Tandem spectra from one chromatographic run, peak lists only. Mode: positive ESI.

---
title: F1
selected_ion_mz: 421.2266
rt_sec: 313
Mz: [100.9616, 112.9629, 130.9771, 146.9586, 148.9890, 164.9747, 166.9997, 203.0282, 221.0389, 321.1341, 322.1376, 419.1742, 419.2385, 421.2249]
I: [7, 10, 30, 67, 32, 6, 13, 9, 35, 75, 16, 31, 8, 100]

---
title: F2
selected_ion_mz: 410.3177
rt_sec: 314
Mz: [130.9760, 132.0766, 133.0791, 136.0540, 154.9878, 215.1228, 295.2514, 313.2597, 410.3179]
I: [5, 59, 6, 4, 4, 3, 5, 3, 100]

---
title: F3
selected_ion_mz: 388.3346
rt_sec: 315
Mz: [88.0436, 114.0638, 132.0769, 133.0795, 150.0890, 283.2501, 284.2529, 388.3359]
I: [3, 8, 74, 4, 11, 100, 18, 15]

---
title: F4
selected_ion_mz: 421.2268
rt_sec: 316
Mz: [80.9127, 98.9452, 130.9768, 146.9569, 148.9886, 166.9995, 321.1329, 331.9452, 413.9760, 419.2736, 421.2257]
I: [17, 21, 100, 50, 72, 37, 30, 19, 29, 30, 56]

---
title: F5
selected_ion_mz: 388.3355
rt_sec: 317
Mz: [70.0326, 114.0646, 130.9778, 132.0775, 135.0242, 225.0305, 226.0270, 283.2501, 284.2542, 388.3347]
I: [5, 9, 6, 88, 5, 10, 7, 100, 23, 28]

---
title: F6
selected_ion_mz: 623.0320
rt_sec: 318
Mz: [289.9315, 331.9452, 351.9520, 393.9641, 413.9710, 415.9669, 455.9828, 475.9890, 477.9858, 540.0041, 541.0058, 558.0141, 620.3809, 623.0313]
I: [5, 10, 8, 19, 10, 11, 16, 22, 32, 97, 10, 29, 5, 100]

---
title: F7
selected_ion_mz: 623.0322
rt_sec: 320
Mz: [289.9311, 331.9435, 351.9525, 393.9639, 413.9706, 415.9662, 455.9827, 457.9784, 475.9906, 477.9852, 540.0040, 541.0063, 558.0143, 623.0318]
I: [6, 9, 7, 24, 14, 14, 16, 7, 20, 35, 96, 10, 31, 100]

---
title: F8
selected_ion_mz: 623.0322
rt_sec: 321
Mz: [289.9315, 331.9447, 351.9526, 393.9641, 413.9711, 415.9663, 455.9828, 457.9801, 475.9891, 477.9853, 540.0040, 541.0064, 558.0153, 623.0319]
I: [6, 12, 8, 24, 15, 13, 20, 6, 22, 39, 100, 10, 34, 97]

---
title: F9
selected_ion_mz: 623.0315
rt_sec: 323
Mz: [289.9315, 331.9443, 351.9511, 393.9633, 413.9706, 415.9661, 455.9821, 457.9810, 475.9894, 477.9854, 540.0034, 541.0054, 558.0155, 623.0319]
I: [6, 13, 11, 25, 15, 14, 20, 7, 24, 41, 100, 11, 36, 97]

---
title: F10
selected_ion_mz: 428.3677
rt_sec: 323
Mz: [95.0542, 223.0344, 309.2680, 310.2720, 311.2722, 428.3699]
I: [3, 3, 100, 29, 5, 11]

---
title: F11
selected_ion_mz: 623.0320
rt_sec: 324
Mz: [289.9308, 331.9439, 351.9516, 393.9631, 413.9710, 415.9672, 455.9827, 457.9794, 475.9896, 477.9852, 540.0042, 541.0082, 558.0154, 623.0316]
I: [7, 13, 7, 26, 16, 15, 22, 6, 23, 41, 100, 10, 36, 100]

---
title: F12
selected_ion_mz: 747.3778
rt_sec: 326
Mz: [195.0661, 211.0618, 315.0932, 353.1469, 371.1602, 489.2791, 518.2867, 520.2963, 534.2798, 537.2979, 568.2844, 691.3151, 730.3785, 747.3761]
I: [3, 3, 1, 2, 2, 2, 2, 1, 2, 4, 3, 2, 2, 100]

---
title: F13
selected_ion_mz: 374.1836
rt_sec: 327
Mz: [149.0728, 283.2513, 344.1545, 346.1539, 349.6667, 350.1732, 358.1691, 358.6721, 359.1734, 365.6813, 366.1814, 366.6814, 372.2197, 374.1840]
I: [19, 31, 11, 13, 22, 12, 97, 56, 20, 50, 35, 14, 9, 100]

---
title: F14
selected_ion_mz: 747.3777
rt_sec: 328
Mz: [195.0649, 211.0616, 489.2807, 517.2728, 518.2827, 534.2831, 537.3055, 568.2796, 583.2581, 584.2643, 691.3143, 730.3727, 731.3791, 747.3774]
I: [2, 2, 1, 2, 2, 2, 3, 2, 1, 2, 3, 3, 1, 100]

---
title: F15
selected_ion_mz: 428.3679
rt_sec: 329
Mz: [309.2678, 310.2697, 311.2763, 324.3145, 428.3672]
I: [100, 22, 3, 5, 11]

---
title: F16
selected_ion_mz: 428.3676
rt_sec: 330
Mz: [99.0137, 309.2686, 310.2732, 311.2828, 428.3653]
I: [3, 100, 24, 6, 12]

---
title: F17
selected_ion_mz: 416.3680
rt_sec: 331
Mz: [283.2507, 284.2538, 297.2679, 298.2704, 299.2726, 416.3653]
I: [47, 13, 100, 21, 3, 11]

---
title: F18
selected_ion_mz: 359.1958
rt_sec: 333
Mz: [105.0425, 130.9773, 133.0776, 138.9973, 139.9996, 147.0588, 153.0153, 161.0745, 162.0819, 163.0856, 193.0504, 195.0652, 196.0671, 343.1624]
I: [6, 7, 21, 76, 10, 13, 35, 16, 43, 7, 12, 100, 14, 21]

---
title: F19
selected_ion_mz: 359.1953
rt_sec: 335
Mz: [119.0597, 133.0773, 138.9976, 139.9997, 147.0575, 153.0149, 161.0739, 162.0827, 167.0667, 177.0521, 195.0648, 196.0688, 197.0632, 343.1636]
I: [7, 15, 54, 6, 7, 32, 14, 36, 5, 6, 100, 8, 5, 10]

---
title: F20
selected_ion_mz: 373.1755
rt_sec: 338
Mz: [133.0764, 138.9974, 149.0734, 153.0139, 161.0744, 162.0823, 177.0700, 178.0790, 179.0858, 181.0472, 195.0656, 196.0683, 311.2845, 373.1757]
I: [16, 45, 17, 31, 16, 30, 14, 17, 10, 11, 100, 15, 19, 31]

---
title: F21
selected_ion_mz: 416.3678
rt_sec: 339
Mz: [114.0642, 132.0774, 133.0811, 150.0894, 283.2514, 311.2841, 312.2877, 416.3675]
I: [9, 80, 7, 9, 3, 100, 26, 23]

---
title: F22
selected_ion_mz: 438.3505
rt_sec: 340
Mz: [132.0771, 395.1573, 396.1615, 397.1619, 438.3506]
I: [29, 100, 19, 7, 38]

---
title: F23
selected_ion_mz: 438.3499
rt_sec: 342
Mz: [114.0641, 132.0773, 133.0806, 183.1279, 229.1366, 309.2671, 326.2009, 395.1574, 396.1616, 397.1604, 398.2366, 399.2411, 438.3511]
I: [4, 47, 6, 4, 4, 5, 2, 52, 13, 4, 6, 2, 100]

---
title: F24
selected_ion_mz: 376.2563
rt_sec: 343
Mz: [86.0288, 91.0237, 117.0433, 119.0592, 120.0623, 129.0452, 131.0611, 145.0777, 146.0803, 157.0797, 159.0951, 160.0986, 185.1117, 376.2549]
I: [14, 3, 22, 50, 7, 4, 17, 100, 13, 5, 46, 6, 7, 7]

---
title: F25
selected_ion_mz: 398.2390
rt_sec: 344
Mz: [110.0458, 157.0780, 283.2491, 297.2661, 311.2853, 396.2174, 398.2385]
I: [1, 1, 2, 2, 1, 2, 100]

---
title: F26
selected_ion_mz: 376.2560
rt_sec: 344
Mz: [86.0295, 117.0436, 119.0589, 120.0621, 129.0439, 131.0610, 145.0777, 146.0818, 157.0781, 159.0947, 160.0978, 185.1120, 376.2551]
I: [15, 18, 77, 8, 3, 20, 100, 18, 6, 46, 12, 5, 8]

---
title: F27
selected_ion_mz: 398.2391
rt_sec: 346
Mz: [283.2545, 297.2698, 398.2377]
I: [6, 5, 100]

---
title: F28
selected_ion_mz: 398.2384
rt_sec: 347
Mz: [133.0738, 157.0780, 159.0950, 283.2512, 297.2740, 311.2853, 312.2839, 340.3482, 398.2393]
I: [5, 6, 7, 8, 6, 17, 4, 6, 100]

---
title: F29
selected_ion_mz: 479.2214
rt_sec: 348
Mz: [105.0053, 138.9973, 153.0147, 162.0825, 195.0659, 196.0675, 223.0470, 229.0671, 230.0225, 245.0487, 301.1152, 367.0878, 423.1566, 479.2271]
I: [100, 25, 10, 11, 89, 17, 9, 20, 9, 79, 18, 8, 8, 9]

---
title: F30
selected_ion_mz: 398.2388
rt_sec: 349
Mz: [95.0544, 119.0576, 283.2504, 303.0004, 311.2839, 312.2878, 398.2382]
I: [3, 3, 3, 3, 37, 7, 100]

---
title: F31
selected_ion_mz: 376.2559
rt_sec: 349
Mz: [86.0293, 117.0435, 119.0592, 133.0756, 145.0777, 146.0811, 159.0945, 160.0989, 187.1288, 195.0650, 204.1580, 245.0488, 301.1125, 374.2943]
I: [11, 22, 89, 16, 100, 17, 36, 6, 14, 7, 11, 14, 8, 15]

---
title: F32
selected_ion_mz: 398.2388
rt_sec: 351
Mz: [119.0571, 159.0928, 283.2551, 311.2842, 312.2845, 396.1698, 398.2385]
I: [5, 8, 8, 66, 13, 4, 100]

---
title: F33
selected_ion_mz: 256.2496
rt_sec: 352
Mz: [71.0521, 83.0167, 86.0682, 88.0452, 97.0337, 102.0638, 116.0796, 130.0974, 144.1141, 158.1315, 183.0359, 186.1643, 229.0470, 256.2494]
I: [1, 1, 1, 10, 1, 9, 4, 2, 2, 1, 1, 1, 1, 100]

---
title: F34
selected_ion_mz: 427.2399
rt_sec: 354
Mz: [167.0828, 311.2842, 312.2877, 315.1119, 427.2408]
I: [3, 100, 14, 3, 13]

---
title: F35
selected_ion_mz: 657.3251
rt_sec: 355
Mz: [105.0044, 106.0069, 360.1798, 601.2652, 640.3305, 657.3252]
I: [30, 3, 8, 5, 3, 100]

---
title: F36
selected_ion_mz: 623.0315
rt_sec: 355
Mz: [289.9299, 331.9440, 351.9504, 393.9635, 413.9696, 415.9662, 455.9839, 457.9786, 475.9897, 477.9855, 540.0045, 541.0054, 558.0140, 623.0313]
I: [7, 11, 7, 21, 15, 15, 21, 7, 20, 36, 99, 9, 33, 100]

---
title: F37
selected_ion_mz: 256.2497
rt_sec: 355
Mz: [88.0455, 100.0483, 102.0630, 116.0800, 130.0962, 211.0358, 229.0438, 256.2489]
I: [15, 2, 12, 4, 3, 2, 2, 100]

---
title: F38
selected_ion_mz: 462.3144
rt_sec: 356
Mz: [225.0275, 333.1634, 350.1855, 351.1845, 352.1948, 462.3139]
I: [1, 1, 15, 4, 2, 100]

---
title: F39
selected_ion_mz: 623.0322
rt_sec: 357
Mz: [289.9319, 331.9439, 351.9508, 393.9632, 413.9711, 415.9667, 455.9824, 457.9790, 475.9906, 477.9857, 540.0036, 541.0070, 558.0150, 623.0316]
I: [6, 10, 7, 24, 12, 13, 18, 6, 20, 37, 97, 10, 30, 100]

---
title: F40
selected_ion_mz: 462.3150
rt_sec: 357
Mz: [225.0313, 238.0533, 333.1567, 350.1851, 351.1876, 352.1933, 459.3469, 462.3141]
I: [1, 1, 1, 15, 2, 1, 1, 100]

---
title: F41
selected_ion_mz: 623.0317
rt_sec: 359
Mz: [289.9319, 331.9436, 351.9504, 393.9645, 413.9702, 415.9667, 455.9830, 457.9779, 475.9903, 477.9852, 540.0037, 541.0060, 558.0150, 623.0316]
I: [6, 11, 9, 22, 15, 13, 22, 6, 24, 39, 99, 11, 34, 100]

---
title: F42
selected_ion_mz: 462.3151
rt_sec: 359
Mz: [220.0396, 238.0532, 333.1607, 350.1854, 351.1850, 352.1971, 381.2871, 459.3517, 462.3148]
I: [1, 2, 1, 13, 4, 1, 1, 1, 100]

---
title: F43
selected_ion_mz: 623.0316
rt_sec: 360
Mz: [289.9311, 331.9441, 351.9518, 393.9638, 413.9706, 415.9659, 455.9834, 457.9790, 475.9896, 477.9847, 540.0037, 541.0073, 558.0150, 623.0316]
I: [7, 12, 7, 23, 12, 13, 19, 6, 21, 38, 100, 10, 33, 91]

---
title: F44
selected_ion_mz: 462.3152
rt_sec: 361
Mz: [225.0277, 333.1606, 336.1642, 350.1848, 351.1899, 352.1951, 459.3484, 462.3147]
I: [1, 1, 1, 15, 1, 2, 2, 100]

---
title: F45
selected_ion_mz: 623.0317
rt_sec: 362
Mz: [289.9305, 331.9442, 351.9508, 393.9633, 413.9714, 415.9663, 455.9831, 457.9792, 475.9889, 477.9856, 540.0036, 541.0045, 558.0150, 623.0313]
I: [6, 10, 7, 19, 12, 13, 19, 7, 23, 36, 100, 9, 33, 100]

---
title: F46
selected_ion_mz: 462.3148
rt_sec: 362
Mz: [299.0482, 350.1838, 351.1918, 352.2030, 459.2990, 459.3436, 460.3011, 460.3467, 462.3151]
I: [2, 17, 3, 2, 3, 2, 2, 2, 100]

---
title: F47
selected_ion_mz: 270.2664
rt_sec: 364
Mz: [102.0617, 116.0829, 270.2657]
I: [12, 5, 100]

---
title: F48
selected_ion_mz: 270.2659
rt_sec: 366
Mz: [88.0451, 95.0571, 102.0634, 112.9650, 116.0817, 270.2666]
I: [11, 4, 11, 4, 5, 100]

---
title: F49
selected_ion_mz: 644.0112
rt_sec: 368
Mz: [198.9570, 211.1253, 283.2542, 640.3979, 641.4089, 642.3361, 642.4197, 644.0062]
I: [27, 7, 5, 26, 100, 11, 53, 10]

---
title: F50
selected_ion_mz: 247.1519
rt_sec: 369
Mz: [107.0338, 120.0538, 124.0613, 148.0638, 154.0524, 165.0928, 172.0908, 245.1305]
I: [5, 22, 100, 38, 15, 6, 7, 5]

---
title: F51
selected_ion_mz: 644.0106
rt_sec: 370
Mz: [198.9563, 220.1142, 640.3984, 641.4082, 642.3537, 642.4084, 644.0076]
I: [7, 4, 11, 100, 5, 45, 8]

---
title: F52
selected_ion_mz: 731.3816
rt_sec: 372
Mz: [194.9842, 195.0650, 211.0604, 363.2387, 520.2979, 521.3005, 561.4468, 675.3206, 676.3230, 677.3181, 714.3773, 715.3837, 716.3870, 731.3817]
I: [4, 1, 1, 1, 5, 2, 1, 3, 2, 1, 5, 2, 1, 100]

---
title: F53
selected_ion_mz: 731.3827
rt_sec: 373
Mz: [194.9840, 195.0653, 211.0619, 520.2990, 521.3025, 522.2975, 537.2996, 658.3193, 675.3203, 676.3229, 714.3785, 715.3842, 716.3841, 731.3820]
I: [2, 1, 2, 6, 2, 1, 1, 1, 4, 2, 7, 4, 1, 100]

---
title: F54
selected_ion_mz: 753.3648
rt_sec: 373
Mz: [198.9580, 558.2748, 559.2794, 753.3643]
I: [1, 2, 1, 100]

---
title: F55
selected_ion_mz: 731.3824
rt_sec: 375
Mz: [194.9843, 195.0641, 211.0614, 520.2980, 521.3018, 537.2998, 561.4501, 675.3187, 676.3181, 677.3248, 714.3790, 715.3827, 716.3798, 731.3811]
I: [2, 2, 2, 6, 2, 1, 1, 3, 2, 1, 6, 3, 1, 100]

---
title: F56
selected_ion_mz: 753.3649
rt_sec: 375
Mz: [198.9546, 558.2781, 559.2718, 753.3641]
I: [1, 2, 1, 100]

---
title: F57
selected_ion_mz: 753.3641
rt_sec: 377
Mz: [183.1310, 198.9549, 327.2155, 751.4499, 753.3621]
I: [4, 12, 4, 4, 100]

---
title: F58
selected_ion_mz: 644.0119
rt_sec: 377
Mz: [198.9571, 641.4077, 641.9360, 642.4111, 644.0103]
I: [4, 100, 7, 61, 4]

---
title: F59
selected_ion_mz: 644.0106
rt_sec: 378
Mz: [128.9270, 198.9546, 283.2523, 366.2199, 556.3568, 641.3459, 641.4117, 641.9371, 642.3375, 642.4149, 644.0100]
I: [5, 6, 4, 4, 4, 7, 100, 10, 3, 48, 5]

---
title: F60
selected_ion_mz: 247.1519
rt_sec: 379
Mz: [98.0319, 107.0347, 120.0545, 124.0609, 125.0664, 148.0645, 149.0665, 153.0413, 154.0540, 165.0940, 189.0956]
I: [5, 7, 25, 100, 4, 20, 4, 4, 12, 4, 5]

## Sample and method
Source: Staphylococcus sp.
Mass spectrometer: impact HD
Run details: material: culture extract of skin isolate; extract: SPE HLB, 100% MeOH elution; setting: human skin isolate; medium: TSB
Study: Human Skin Microbiome Isolates
Accession: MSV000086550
